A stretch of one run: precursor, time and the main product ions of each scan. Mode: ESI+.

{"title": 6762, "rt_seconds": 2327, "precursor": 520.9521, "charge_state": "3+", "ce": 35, "msms": [[464.590, 999], [696.042, 335], [696.697, 218]]}

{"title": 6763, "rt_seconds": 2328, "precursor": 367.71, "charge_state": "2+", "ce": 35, "msms": [[547.353, 999], [358.333, 522], [500.216, 428], [234.141, 365], [482.214, 342], [186.952, 341], [587.325, 265], [434.227, 220], [569.244, 218], [159.083, 189], [347.211, 184], [387.183, 181], [548.383, 147], [300.093, 140], [349.412, 138], [551.292, 104], [147.025, 89], [529.356, 70], [483.313, 63], [501.269, 62], [464.055, 57], [570.360, 51], [588.379, 41], [255.188, 32]]}

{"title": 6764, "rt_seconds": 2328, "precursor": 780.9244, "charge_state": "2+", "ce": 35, "msms": [[696.075, 999], [715.134, 383], [687.605, 318], [1146.699, 208], [629.991, 182], [574.008, 130], [665.516, 108], [731.676, 85], [580.545, 79], [772.266, 79], [1147.679, 46], [1014.653, 44], [706.008, 42], [1129.518, 42], [674.467, 39], [821.555, 38], [887.336, 36], [1390.765, 35], [740.575, 30]]}

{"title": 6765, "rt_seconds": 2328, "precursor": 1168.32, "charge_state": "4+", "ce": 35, "msms": [[1958.579, 999], [1363.059, 715], [1095.362, 606], [1974.546, 579], [1309.115, 549], [1241.394, 440], [1956.586, 416], [1991.213, 336], [1959.300, 315], [1460.065, 301], [1990.372, 190], [1957.890, 185], [1962.582, 183], [1907.235, 177], [1911.365, 172], [1938.351, 151], [1970.240, 150], [1866.643, 145], [1042.616, 142], [1280.902, 137], [1999.969, 132], [1946.229, 126], [860.162, 125], [1960.147, 119], [1997.157, 114], [1930.776, 114], [1980.571, 107], [1999.361, 104], [1410.980, 97], [1967.537, 96], [1982.117, 95], [1363.886, 90], [1434.479, 89], [1406.055, 88], [1475.134, 86], [1926.243, 83]]}

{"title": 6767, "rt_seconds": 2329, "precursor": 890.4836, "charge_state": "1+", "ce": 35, "msms": [[872.497, 999], [741.378, 849], [759.354, 780], [723.354, 445], [640.298, 424], [658.387, 401], [569.303, 385], [587.260, 333], [854.339, 306], [622.352, 230], [836.333, 168], [551.279, 137], [612.278, 72], [470.136, 58], [724.268, 55], [559.279, 50], [591.322, 43], [705.401, 39], [720.472, 36], [660.273, 36], [513.098, 33], [595.320, 31], [488.234, 31], [571.343, 30], [452.213, 30]]}

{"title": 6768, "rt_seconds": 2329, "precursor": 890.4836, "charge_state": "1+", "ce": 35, "msms": [[872.460, 999], [741.362, 915], [759.397, 816], [658.323, 408], [640.284, 393], [723.409, 384], [587.298, 363], [569.265, 351], [854.385, 331], [873.486, 288], [836.356, 176], [622.304, 164], [551.255, 147], [760.400, 133], [742.302, 126], [724.433, 91], [659.352, 81], [855.468, 78], [641.239, 58], [612.262, 55], [623.298, 55], [470.216, 53], [559.260, 50], [588.354, 50], [488.301, 47], [837.427, 42], [570.250, 40], [630.331, 38], [720.381, 35], [595.364, 33], [591.359, 32], [452.237, 30]]}

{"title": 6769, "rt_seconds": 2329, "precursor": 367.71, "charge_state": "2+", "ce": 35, "msms": [[547.305, 999], [358.346, 672], [234.102, 447], [500.203, 397], [587.322, 378], [186.993, 355], [482.153, 327], [387.223, 217], [434.193, 215], [569.252, 214], [159.031, 189], [347.190, 185], [548.350, 153], [300.205, 132], [349.301, 117], [147.015, 93], [551.278, 88], [501.282, 72], [529.346, 64], [464.167, 59], [350.092, 56], [255.065, 47], [483.242, 46], [588.250, 40], [456.266, 39]]}

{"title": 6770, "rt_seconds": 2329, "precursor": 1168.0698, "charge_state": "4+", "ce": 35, "msms": [[1363.414, 999], [1309.416, 703], [1095.667, 679], [1241.630, 514], [1992.687, 505], [1460.233, 406], [1971.624, 313], [1406.294, 183], [1314.120, 180], [1986.467, 167], [1460.910, 127], [1192.658, 118], [982.235, 109], [1868.886, 102], [1968.239, 101], [1974.719, 97], [1378.254, 79], [1934.661, 76], [1281.365, 70], [1242.649, 62], [920.613, 62], [1308.755, 61], [1942.876, 60], [1411.439, 57], [1260.307, 56], [1979.392, 53], [860.412, 52], [1054.507, 52], [1475.597, 51], [1310.821, 51], [1095.009, 50], [798.310, 49], [1999.832, 47], [1357.020, 44], [1406.938, 41], [1355.268, 38]]}

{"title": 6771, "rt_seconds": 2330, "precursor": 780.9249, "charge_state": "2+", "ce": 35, "msms": [[696.101, 999], [687.689, 280], [714.917, 257], [630.062, 231], [1146.706, 165], [715.603, 85], [665.374, 82], [772.608, 67], [573.934, 66], [706.175, 61], [1147.699, 61], [1014.713, 46], [674.625, 40], [1130.649, 39], [580.458, 37], [647.550, 36], [1129.313, 36], [911.448, 31]]}

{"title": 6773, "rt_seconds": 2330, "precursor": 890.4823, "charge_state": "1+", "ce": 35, "msms": [[872.514, 999], [741.378, 898], [759.398, 872], [723.333, 474], [569.340, 408], [640.298, 403], [658.288, 379], [587.282, 358], [854.484, 348], [836.368, 178], [551.303, 170], [622.287, 164], [612.242, 58], [470.178, 49], [630.271, 48], [488.239, 44], [720.303, 42], [559.401, 39], [724.374, 38], [660.347, 37], [595.278, 36], [541.214, 35], [553.361, 34], [731.326, 33], [594.381, 32], [591.385, 32]]}

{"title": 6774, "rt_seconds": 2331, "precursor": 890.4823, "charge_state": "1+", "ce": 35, "msms": [[872.458, 999], [759.357, 909], [741.343, 901], [658.309, 437], [723.337, 430], [569.271, 411], [587.322, 395], [640.336, 395], [854.384, 366], [873.460, 201], [836.384, 196], [622.361, 175], [551.303, 141], [742.422, 90], [760.535, 78], [724.312, 77], [470.221, 73], [612.271, 62], [855.427, 51], [641.274, 40], [559.317, 38], [720.398, 38], [630.330, 37], [623.339, 36], [659.266, 35], [541.353, 33], [588.335, 31], [660.396, 30]]}

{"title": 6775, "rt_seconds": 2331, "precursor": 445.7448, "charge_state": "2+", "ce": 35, "msms": [[436.750, 999], [587.340, 712], [759.388, 402], [427.743, 368], [304.196, 274], [658.353, 204], [569.215, 127], [488.179, 123], [702.347, 104], [741.314, 93], [403.218, 78], [720.447, 66], [470.259, 63], [591.264, 58], [233.059, 57], [171.002, 43], [286.209, 41], [640.258, 40], [380.223, 36], [561.487, 35], [437.774, 31], [504.621, 31]]}

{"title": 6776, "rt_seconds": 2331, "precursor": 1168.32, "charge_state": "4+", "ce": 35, "msms": [[1362.981, 999], [1309.112, 953], [1988.078, 837], [1985.956, 676], [1997.003, 587], [1095.387, 573], [1010.553, 461], [1460.231, 450], [1042.973, 354], [1406.013, 349], [1109.749, 316], [1999.187, 287], [1930.066, 254], [1974.441, 253], [1951.854, 236], [1241.537, 228], [1884.092, 225], [1023.274, 223], [1890.504, 212], [1192.430, 199], [1983.115, 189], [1994.443, 180], [1966.631, 178], [1849.322, 176], [1960.362, 164], [1987.098, 157], [1861.847, 157], [1911.598, 154], [798.191, 153], [1917.758, 152], [1971.838, 141], [1926.421, 138], [1227.122, 125], [1146.069, 123], [1984.197, 121], [1968.063, 114]]}

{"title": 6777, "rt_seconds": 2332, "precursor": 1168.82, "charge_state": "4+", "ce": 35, "msms": [[1363.295, 999], [1309.399, 965], [1095.526, 806], [1241.722, 782], [1460.367, 515], [1406.483, 359], [1314.139, 159], [1022.689, 156], [1951.101, 152], [1192.599, 115], [1985.645, 113], [1227.074, 100], [1411.258, 98], [1964.013, 92], [1958.866, 90], [1378.304, 88], [1980.290, 80], [798.184, 80], [1281.449, 79], [1996.898, 76], [1356.996, 74], [1260.446, 73], [1364.514, 73], [1934.551, 64], [1110.068, 60], [945.326, 59], [1993.323, 59], [1096.640, 56], [1981.537, 54], [1977.056, 53], [982.211, 52], [1938.648, 46], [1967.317, 46], [1987.715, 46], [1042.979, 46], [1013.510, 44]]}

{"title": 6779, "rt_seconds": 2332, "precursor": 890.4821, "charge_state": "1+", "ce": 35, "msms": [[872.432, 999], [741.359, 845], [759.353, 769], [723.315, 426], [658.311, 411], [640.319, 394], [587.303, 387], [569.265, 367], [854.411, 352], [873.497, 234], [622.302, 195], [836.381, 172], [551.306, 144], [724.342, 107], [760.450, 90], [742.447, 87], [470.222, 67], [612.203, 59], [659.384, 57], [855.431, 55], [488.271, 52], [641.301, 50], [588.368, 45], [570.357, 41], [591.406, 37], [595.225, 35], [837.484, 35], [541.215, 34], [720.429, 33], [559.265, 31], [630.419, 30]]}

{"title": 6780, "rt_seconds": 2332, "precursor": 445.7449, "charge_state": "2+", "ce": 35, "msms": [[436.778, 999], [587.234, 747], [427.767, 436], [759.329, 380], [304.221, 318], [658.305, 200], [488.184, 180], [569.360, 162], [403.252, 130], [702.505, 117], [741.275, 105], [591.351, 89], [720.372, 88], [233.183, 69], [380.163, 52], [470.187, 47], [640.454, 45], [173.008, 41], [437.517, 40], [171.063, 36], [438.191, 33]]}

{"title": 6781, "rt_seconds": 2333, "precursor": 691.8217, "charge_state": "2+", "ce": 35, "msms": [[601.472, 999], [592.596, 312], [1038.533, 236], [924.516, 216], [754.412, 134], [674.198, 114], [591.378, 98], [1201.648, 88], [792.322, 84], [682.838, 80], [1139.504, 75], [587.331, 73], [976.425, 72], [629.261, 54], [407.309, 54], [683.548, 52], [345.269, 44], [587.986, 42], [669.044, 42], [578.802, 42], [1184.598, 41], [277.955, 40], [1039.566, 39], [925.549, 35], [519.811, 33], [1202.658, 31], [448.188, 30]]}

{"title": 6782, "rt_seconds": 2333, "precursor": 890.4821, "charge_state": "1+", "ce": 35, "msms": [[873.464, 999], [742.434, 655], [760.348, 647], [874.482, 595], [659.342, 343], [855.385, 334], [743.407, 300], [761.486, 271], [588.322, 264], [570.279, 259], [741.680, 256], [641.305, 239], [724.398, 238], [856.459, 168], [587.307, 155], [759.320, 152], [569.272, 148], [725.444, 145], [640.293, 129], [723.704, 120], [660.301, 117], [658.260, 111], [623.361, 101], [837.373, 94], [589.297, 90], [838.324, 90], [642.434, 85], [622.490, 81], [571.329, 77], [828.586, 76], [552.298, 76], [624.343, 74], [613.323, 62], [470.113, 42], [553.359, 41], [551.409, 40]]}

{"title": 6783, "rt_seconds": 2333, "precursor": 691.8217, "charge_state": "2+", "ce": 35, "msms": [[601.580, 999], [592.693, 248], [924.538, 194], [1038.602, 154], [683.219, 140], [674.483, 107], [754.418, 90], [925.622, 80], [1039.589, 73], [587.324, 69], [976.440, 66], [591.436, 64], [593.401, 64], [1201.583, 62], [1139.541, 61], [578.895, 56], [407.165, 51], [792.287, 48], [587.984, 36], [583.734, 35], [345.216, 33], [669.194, 32], [1202.605, 31], [1184.540, 30]]}

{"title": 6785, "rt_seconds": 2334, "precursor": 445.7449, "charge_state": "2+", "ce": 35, "msms": [[436.789, 999], [587.387, 697], [759.402, 422], [427.725, 356], [658.376, 255], [304.190, 228], [569.234, 146], [488.161, 135], [741.474, 131], [702.373, 120], [403.228, 120], [640.242, 101], [586.783, 86], [233.207, 82], [720.374, 75], [437.447, 72], [380.252, 66], [171.075, 49], [470.173, 45], [591.282, 45], [286.149, 44], [504.322, 42], [172.997, 34], [387.215, 31]]}

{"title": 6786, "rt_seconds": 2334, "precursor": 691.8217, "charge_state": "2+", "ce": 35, "msms": [[601.459, 999], [592.644, 308], [1038.627, 213], [924.560, 187], [754.507, 126], [587.548, 121], [683.182, 113], [674.601, 77], [1201.580, 76], [1139.590, 76], [591.469, 73], [673.970, 70], [578.702, 69], [976.534, 65], [792.267, 61], [345.121, 48], [1039.710, 47], [448.287, 43], [407.299, 39], [925.548, 39], [519.920, 36], [811.395, 36], [459.106, 32], [278.098, 32]]}

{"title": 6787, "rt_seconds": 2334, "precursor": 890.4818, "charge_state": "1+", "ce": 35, "msms": [[873.518, 999], [760.396, 667], [742.389, 594], [659.356, 312], [874.483, 305], [855.404, 281], [724.433, 277], [570.319, 247], [641.417, 220], [588.378, 213], [759.539, 208], [741.550, 183], [743.391, 176], [761.488, 155], [587.473, 140], [569.253, 132], [623.324, 131], [725.444, 129], [640.458, 127], [837.288, 118], [658.317, 105], [642.401, 90], [856.423, 89], [552.289, 78], [723.609, 75], [660.344, 71], [589.406, 71], [551.364, 60], [622.386, 48], [838.469, 47], [571.295, 44], [613.395, 44], [471.241, 42], [828.577, 39], [624.358, 39], [553.345, 37]]}

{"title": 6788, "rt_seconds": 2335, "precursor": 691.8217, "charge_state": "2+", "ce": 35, "msms": [[601.583, 999], [592.690, 283], [924.593, 212], [1038.535, 171], [683.303, 111], [754.493, 98], [674.205, 91], [1039.559, 85], [1201.577, 85], [587.534, 83], [1139.495, 82], [925.591, 79], [593.505, 77], [591.382, 75], [976.453, 62], [792.277, 62], [345.099, 52], [407.347, 51], [579.071, 43], [459.265, 42], [674.995, 38], [583.891, 38], [793.455, 33], [1202.717, 32], [1140.472, 32], [278.113, 31], [1021.687, 31], [811.395, 30]]}

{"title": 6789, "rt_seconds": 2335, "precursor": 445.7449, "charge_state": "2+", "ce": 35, "msms": [[436.912, 999], [587.270, 616], [759.359, 328], [304.111, 292], [427.902, 251], [658.234, 183], [488.231, 141], [588.380, 125], [569.268, 118], [403.205, 112], [741.310, 89], [760.384, 71], [233.173, 64], [720.359, 57], [470.129, 56], [591.240, 51], [640.251, 44], [172.981, 40], [702.424, 39], [659.283, 37], [504.314, 36], [170.967, 36], [380.300, 35]]}

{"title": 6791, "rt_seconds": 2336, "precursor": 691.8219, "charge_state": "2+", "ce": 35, "msms": [[601.488, 999], [592.770, 262], [1038.577, 187], [924.494, 174], [674.231, 129], [754.521, 125], [591.451, 108], [587.553, 103], [976.436, 88], [1201.611, 75], [1139.540, 71], [683.197, 69], [1039.636, 60], [345.252, 53], [792.411, 52], [407.273, 49], [578.986, 43], [629.361, 41], [519.823, 41], [669.362, 39], [583.809, 38], [1021.645, 37], [925.560, 30], [278.004, 30]]}

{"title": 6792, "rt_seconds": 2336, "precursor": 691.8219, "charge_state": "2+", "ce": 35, "msms": [[601.598, 999], [592.655, 238], [924.579, 187], [1038.626, 153], [683.233, 128], [754.442, 94], [587.572, 84], [925.635, 84], [1039.633, 78], [591.409, 77], [674.201, 74], [1139.560, 66], [976.517, 63], [407.315, 52], [1201.657, 51], [792.404, 46], [519.970, 45], [593.395, 44], [345.192, 43], [1140.507, 43], [629.251, 39], [578.859, 35], [811.504, 31], [1202.690, 30]]}

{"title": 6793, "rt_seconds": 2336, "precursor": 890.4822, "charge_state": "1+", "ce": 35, "msms": [[873.544, 999], [760.412, 778], [742.358, 747], [874.488, 489], [855.410, 344], [724.381, 339], [659.349, 328], [641.307, 326], [761.364, 260], [588.353, 256], [743.500, 251], [570.320, 243], [741.514, 242], [759.615, 187], [725.352, 170], [587.473, 163], [856.511, 162], [837.346, 149], [623.325, 147], [569.381, 138], [658.319, 134], [640.343, 120], [723.307, 116], [552.328, 115], [571.446, 107], [642.385, 99], [660.335, 92], [624.301, 76], [613.394, 70], [828.501, 69], [838.300, 65], [589.376, 64], [872.824, 64], [551.326, 60], [622.415, 58], [471.246, 49]]}

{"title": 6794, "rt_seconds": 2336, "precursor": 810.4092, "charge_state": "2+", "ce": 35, "msms": [[801.536, 999], [711.302, 378], [720.028, 306], [710.402, 297], [893.312, 165], [1234.497, 141], [675.725, 137], [866.573, 137], [792.832, 126], [684.496, 124], [712.429, 112], [1350.497, 107], [1006.451, 107], [737.285, 106], [1237.415, 105], [619.237, 101], [727.481, 80], [883.474, 79], [709.508, 76], [1363.601, 70], [865.531, 63], [1421.797, 63], [670.398, 55], [641.339, 52], [894.481, 47], [702.250, 46], [1235.726, 43], [556.369, 42], [697.227, 40], [597.453, 39], [694.431, 39], [627.790, 38], [485.288, 38], [1351.698, 38], [620.165, 38], [386.361, 37]]}

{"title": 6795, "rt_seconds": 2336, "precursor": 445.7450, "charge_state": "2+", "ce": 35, "msms": [[436.882, 999], [587.259, 573], [759.337, 378], [304.196, 270], [427.948, 238], [658.294, 197], [403.293, 113], [569.342, 110], [488.241, 106], [588.267, 105], [760.424, 81], [741.383, 63], [470.192, 58], [233.213, 50], [591.316, 49], [720.482, 47], [380.175, 43], [659.300, 36], [640.332, 35], [387.233, 33], [702.384, 32]]}

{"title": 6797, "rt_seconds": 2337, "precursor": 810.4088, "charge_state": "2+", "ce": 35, "msms": [[801.639, 999], [710.606, 470], [711.449, 297], [719.983, 284], [893.433, 210], [866.585, 176], [675.766, 169], [1350.667, 168], [1234.638, 167], [1237.458, 148], [792.844, 129], [1006.512, 126], [712.476, 115], [737.387, 112], [709.453, 105], [556.430, 93], [883.513, 88], [684.466, 86], [619.535, 78], [641.441, 72], [865.716, 72], [1363.544, 69], [727.633, 68], [695.400, 57], [597.425, 47], [485.283, 46], [670.546, 43], [1421.625, 42], [661.658, 41], [894.321, 39], [1235.621, 37], [1254.647, 36], [1351.532, 34], [368.832, 33], [705.910, 32], [982.659, 32]]}

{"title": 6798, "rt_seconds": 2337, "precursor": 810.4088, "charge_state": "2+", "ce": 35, "msms": [[801.715, 999], [710.658, 289], [711.641, 265], [720.145, 256], [684.600, 143], [1234.614, 137], [893.441, 136], [675.901, 129], [866.517, 108], [1350.682, 95], [737.313, 91], [1006.526, 90], [712.487, 88], [883.515, 81], [709.642, 80], [793.285, 77], [1235.726, 73], [727.500, 71], [1237.653, 69], [894.401, 62], [1363.600, 53], [619.751, 52], [641.482, 51], [1351.727, 51], [597.474, 51], [865.757, 45], [670.579, 38], [556.427, 37], [485.322, 35], [1238.639, 32], [386.399, 30], [867.440, 30]]}

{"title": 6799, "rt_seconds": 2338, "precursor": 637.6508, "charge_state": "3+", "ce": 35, "msms": [[605.135, 999], [566.744, 227], [518.036, 108], [599.356, 91], [779.530, 83], [572.344, 79], [849.639, 77], [616.508, 68], [728.544, 65], [793.946, 52], [567.603, 51], [680.419, 44], [878.773, 40], [534.038, 39], [673.125, 36], [794.616, 36]]}

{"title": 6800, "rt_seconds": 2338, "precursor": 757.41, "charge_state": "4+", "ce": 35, "msms": [[930.531, 999], [715.916, 907], [954.195, 818], [817.776, 474], [887.834, 343], [698.061, 340], [1966.039, 106], [1954.975, 92], [1986.900, 68], [575.426, 66], [912.329, 66], [1988.137, 57], [1978.898, 55], [993.718, 54], [948.256, 45], [602.059, 42], [1981.300, 40], [711.442, 35], [666.262, 34], [966.043, 32], [1091.865, 31]]}

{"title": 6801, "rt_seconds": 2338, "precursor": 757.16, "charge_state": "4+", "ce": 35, "msms": [[930.448, 999], [715.855, 899], [954.051, 720], [817.709, 363], [698.037, 325], [887.822, 314], [1091.726, 122], [1945.955, 106], [1979.665, 68], [948.261, 59], [1895.556, 58], [1948.536, 57], [1975.943, 56], [711.299, 52], [1990.963, 48], [993.871, 43], [1994.076, 43], [955.060, 40], [1988.482, 40], [665.924, 39], [1969.747, 39], [738.802, 38], [1984.404, 38], [1934.400, 37], [843.368, 35], [520.409, 34], [575.415, 30], [716.625, 30]]}

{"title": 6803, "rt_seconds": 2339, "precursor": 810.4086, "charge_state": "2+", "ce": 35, "msms": [[801.534, 999], [710.477, 297], [711.307, 260], [719.985, 242], [893.398, 217], [675.918, 159], [1234.606, 141], [866.518, 140], [712.316, 139], [1350.573, 135], [709.652, 117], [1006.467, 115], [792.803, 110], [684.401, 94], [1237.332, 91], [865.790, 88], [619.266, 83], [727.420, 82], [556.350, 78], [883.558, 77], [641.335, 73], [737.545, 72], [894.458, 64], [597.290, 60], [695.399, 53], [736.909, 51], [661.661, 51], [720.654, 50], [1237.949, 48], [663.483, 48], [1421.630, 46], [1351.664, 42], [485.166, 39], [670.566, 38], [1363.614, 37], [1235.651, 36]]}

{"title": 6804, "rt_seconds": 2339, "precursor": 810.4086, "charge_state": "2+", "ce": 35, "msms": [[801.693, 999], [710.609, 302], [711.503, 250], [720.140, 237], [893.367, 189], [866.513, 140], [712.215, 132], [1234.596, 123], [676.120, 120], [737.226, 104], [684.638, 103], [1235.686, 99], [1006.487, 96], [619.260, 90], [1350.739, 85], [883.508, 74], [894.405, 73], [641.391, 69], [727.387, 66], [709.618, 63], [793.516, 57], [675.482, 55], [597.399, 54], [1237.695, 53], [867.520, 50], [865.767, 48], [792.871, 44], [556.255, 44], [1238.571, 43], [713.401, 41], [670.661, 40], [485.366, 39], [1351.772, 38], [1007.482, 35], [662.034, 35], [1363.646, 35]]}

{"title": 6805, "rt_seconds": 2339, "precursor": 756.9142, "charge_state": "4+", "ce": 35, "msms": [[930.430, 999], [715.820, 763], [954.045, 685], [817.680, 408], [887.732, 351], [698.051, 278], [1957.536, 87], [575.458, 58], [955.076, 51], [728.360, 51], [716.652, 44], [1971.113, 44], [924.302, 40], [782.117, 39], [601.900, 35], [931.325, 34], [993.752, 34], [1039.655, 34], [1996.621, 32], [1830.318, 31], [698.761, 31], [912.042, 30]]}

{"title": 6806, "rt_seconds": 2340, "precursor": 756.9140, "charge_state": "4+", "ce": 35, "msms": [[930.553, 999], [715.951, 928], [954.202, 748], [817.717, 391], [887.875, 327], [698.141, 283], [575.407, 59], [924.558, 57], [666.006, 48], [912.054, 44], [1999.038, 40], [1092.306, 39], [1039.576, 36], [716.832, 36], [728.125, 32], [711.408, 31], [1970.217, 31], [1987.429, 31], [993.551, 30]]}

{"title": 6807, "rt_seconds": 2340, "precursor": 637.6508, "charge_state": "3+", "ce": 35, "msms": [[605.144, 999], [566.766, 210], [572.337, 106], [518.029, 101], [599.220, 84], [616.483, 80], [849.678, 77], [779.414, 71], [567.489, 71], [794.183, 61], [728.392, 41], [533.889, 39], [680.438, 38], [878.743, 34]]}

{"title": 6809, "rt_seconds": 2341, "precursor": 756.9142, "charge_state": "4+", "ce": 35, "msms": [[930.379, 999], [715.833, 802], [954.042, 781], [817.716, 396], [887.774, 390], [698.026, 241], [1988.438, 109], [912.213, 78], [575.420, 66], [1984.330, 61], [1998.350, 58], [931.103, 50], [993.890, 45], [716.946, 44], [1949.426, 42], [1977.071, 41], [875.633, 40], [924.648, 39], [1039.666, 38], [1960.207, 37], [1091.725, 34], [1983.402, 33], [1992.408, 33], [728.367, 32], [973.704, 32], [602.091, 30]]}

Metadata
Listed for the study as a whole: food metagenome, blank sample
Acquired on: LTQ-FT (Thermo Fisher Scientific)
This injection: food: Yogurt; organism: food metagenome
Data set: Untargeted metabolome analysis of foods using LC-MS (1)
